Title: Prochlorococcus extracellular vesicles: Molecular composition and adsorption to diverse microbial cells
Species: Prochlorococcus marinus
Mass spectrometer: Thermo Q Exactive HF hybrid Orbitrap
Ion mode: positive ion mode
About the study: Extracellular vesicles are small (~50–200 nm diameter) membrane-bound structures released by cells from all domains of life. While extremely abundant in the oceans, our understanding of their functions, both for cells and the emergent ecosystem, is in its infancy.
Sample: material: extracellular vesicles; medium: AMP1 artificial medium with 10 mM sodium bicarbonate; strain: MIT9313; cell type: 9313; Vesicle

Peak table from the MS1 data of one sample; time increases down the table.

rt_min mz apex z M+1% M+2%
3.39 154.060 3.6e4 - - -
3.44 189.114 3.8e4 - - -
3.44 209.201 3.7e4 - - -
3.45 188.128 4.2e4 - - -
3.47 218.175 6.0e4 - - -
3.47 106.066 3.6e4 - - -
3.50 167.079 3.8e4 - - -
3.52 123.075 4.0e4 - - -
3.57 148.097 2.9e5 - - -
3.57 454.103 3.8e4 - - -
3.57 375.049 3.7e4 - - -
3.60 223.977 9.2e4 - - -
3.60 340.020 4.3e4 - - -
3.60 313.044 4.1e4 - - -
3.60 198.124 4.0e4 - - -
3.61 195.186 7.1e4 - - -
3.63 124.041 5.5e4 - - -
3.63 314.181 4.3e4 - - -
3.65 127.073 6.7e4 - - -
3.66 142.119 1.7e5 - - -
3.68 121.040 1.1e5 - - -
3.68 282.030 3.6e4 - - -
3.70 95.086 3.6e4 - - -
3.71 139.050 1.0e5 - - -
3.71 251.991 7.3e4 - - -
3.71 494.042 4.0e4 - - -
3.79 209.127 3.9e4 - - -
3.81 377.004 8.7e4 - - -
3.81 173.128 3.6e4 - - -
3.82 288.944 1.3e5 - - -
3.82 432.280 3.9e4 - - -
3.82 390.277 3.8e4 - - -
3.84 365.207 4.5e4 - - -
3.86 268.014 3.8e5 - - -
3.86 150.112 2.1e5 - - -
3.86 277.095 3.6e4 - - -
3.87 335.978 1.4e5 - - -
3.92 102.034 4.4e4 - - -
3.94 353.936 2.8e5 - - -
3.94 162.112 1.1e5 - - -
3.94 253.128 8.6e4 - - -
3.94 290.884 5.2e4 - - -
3.94 266.007 4.3e4 - - -
3.95 190.051 1.6e5 - - -
3.95 326.900 5.3e4 - - -
3.95 154.061 4.4e4 - - -
3.95 168.088 3.6e4 - - -
3.97 275.110 6.0e4 - - -
3.97 207.124 4.6e4 - - -
3.97 205.108 4.0e4 - - -
3.97 494.042 3.9e4 - - -
3.98 209.165 5.6e4 - - -
3.98 167.079 4.7e4 - - -
4.00 270.155 7.9e4 - - -
4.00 334.022 4.8e4 - - -
4.02 281.163 9.8e4 - - -
4.02 310.926 5.1e4 - - -
4.02 206.104 5.0e4 - - -
4.02 266.173 4.1e4 - - -
4.02 199.119 3.7e4 - - -
4.02 211.119 3.7e4 - - -
4.05 196.108 4.4e4 - - -
4.06 123.075 4.1e4 - - -
4.10 124.041 6.4e4 - - -
4.10 341.037 3.6e4 - - -
4.11 264.145 4.0e4 - - -
4.13 127.062 3.8e5 - - -
4.14 272.199 4.3e4 - - -
4.16 165.102 4.1e4 - - -
4.16 223.217 3.6e4 - - -
4.21 209.052 1.2e5 - - -
4.22 338.342 2.8e5 1 23 -
4.22 319.055 2.2e5 - - -
4.22 404.032 1.2e5 - - -
4.22 273.207 8.0e4 - - -
4.22 415.212 7.4e4 - - -
4.22 362.900 4.7e4 - - -
4.22 225.029 4.6e4 - - -
4.24 272.295 2.3e5 1 19 -
4.24 192.944 9.5e4 - - -
4.24 277.922 7.3e4 - - -
4.24 489.010 6.8e4 - - -
4.24 123.941 5.4e4 - - -
4.24 530.143 4.4e4 - - -
4.26 406.343 8.2e4 - - -
4.31 199.157 1.1e5 - - -
4.32 130.159 2.8e5 - - -
4.32 259.191 1.0e5 - - -
4.32 153.139 7.1e4 - - -
4.32 200.165 4.6e4 - - -
4.34 238.167 1.3e5 - - -
4.34 438.379 9.8e4 - - -
4.34 407.375 9.3e4 - - -
4.34 336.326 8.1e4 - - -
4.34 390.348 7.0e4 - - -
4.36 251.212 8.7e4 - - -
4.36 181.127 7.1e4 - - -
4.36 315.301 6.8e4 - - -
4.36 263.248 4.3e4 - - -
4.36 259.255 3.5e4 - - -
